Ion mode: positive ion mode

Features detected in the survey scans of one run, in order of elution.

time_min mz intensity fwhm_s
5.29 114.974 9.6e0 11
5.29 831.211 2.2e1 4
5.29 1008.213 9.1e0 3
5.30 592.058 4.7e1 4
5.30 1007.250 1.2e1 2
5.31 771.219 3.2e1 3
5.32 956.246 2.0e1 3
5.33 799.174 3.7e1 3
5.33 846.233 2.1e1 3
5.33 741.186 1.6e1 4
5.33 469.050 1.2e1 3
5.34 351.072 2.3e1 4
5.34 211.101 1.6e1 3
5.35 195.138 2.4e1 3
5.35 477.105 1.8e1 2
5.35 110.016 1.6e1 8
5.36 177.128 1.0e1 3
5.37 154.996 1.9e1 8
5.37 169.982 1.6e1 6
5.37 111.519 9.1e0 8
5.38 186.961 4.5e1 12
5.38 100.503 6.1e0 4
5.39 154.986 3.4e1 3
5.39 503.188 8.8e0 5
5.40 815.201 1.8e1 3
5.40 158.000 1.7e1 5
5.41 520.235 3.6e1 7
5.41 112.016 2.8e1 14
5.41 171.994 1.3e1 4
5.41 102.092 7.8e0 5
5.44 112.966 8.6e0 8
5.45 211.105 6.1e0 3
5.45 491.123 2.8e1 4
5.45 156.972 1.5e1 3
5.46 712.185 1.5e1 4
5.47 115.963 1.5e1 12
5.47 159.969 1.3e1 5
5.47 392.263 9.1e0 2
5.48 143.962 1.1e1 5
5.49 741.198 3.0e1 6
5.49 303.904 7.1e0 4
5.50 154.998 2.4e1 5
5.50 184.993 1.4e1 5
5.50 139.996 9.5e0 6
5.50 481.204 7.8e0 3
5.51 771.222 3.5e1 5
5.51 641.197 1.5e1 9
5.51 527.171 6.1e0 3
5.52 128.954 5.1e1 21
5.52 671.206 3.7e1 4
5.52 681.203 1.1e1 4
5.52 653.199 1.0e1 3
5.52 761.225 6.1e0 5
5.53 491.126 3.3e1 3
5.55 285.177 1.2e1 5
5.56 836.268 3.1e1 3
5.56 793.198 1.2e1 4
5.56 158.005 2.0e1 7
5.59 169.983 1.7e1 4
5.59 111.988 1.4e1 9
5.59 137.978 7.6e0 6
5.59 744.214 7.1e0 4
5.60 100.509 2.1e1 10
5.61 154.991 2.5e1 4
5.61 829.205 1.9e1 3
5.61 114.970 1.4e1 7
5.62 157.998 1.7e1 5
5.63 186.959 4.9e1 19
5.63 159.966 1.5e1 10
5.65 599.298 2.9e1 6
5.66 184.985 1.7e1 5
5.67 209.084 8.1e0 5
5.67 331.086 1.3e1 4
5.68 769.211 7.1e0 6
5.68 111.518 7.1e0 4
5.69 515.257 2.2e1 4
5.69 494.117 1.1e1 3
5.70 139.990 1.0e1 3
5.71 493.132 3.2e1 4
5.72 741.197 3.2e1 4
5.72 110.020 2.2e1 42
5.72 688.203 8.1e0 3
5.72 111.979 1.8e1 6
5.72 112.963 1.5e1 7
5.72 817.245 7.1e0 4
5.73 154.994 2.7e1 4
5.73 100.511 1.1e1 7
5.74 156.970 1.5e1 4
5.76 169.979 1.9e1 10
5.76 100.508 1.4e1 5
5.77 331.079 4.2e1 4
5.77 430.018 9.5e0 3
5.77 742.201 7.1e0 4
5.78 241.883 1.2e1 5
5.80 580.132 1.9e1 5
5.80 154.993 1.9e1 4
5.83 994.294 7.1e0 4
5.84 1571.960 1.9e1 6
5.84 796.275 1.8e1 4
5.84 771.197 9.2e0 3
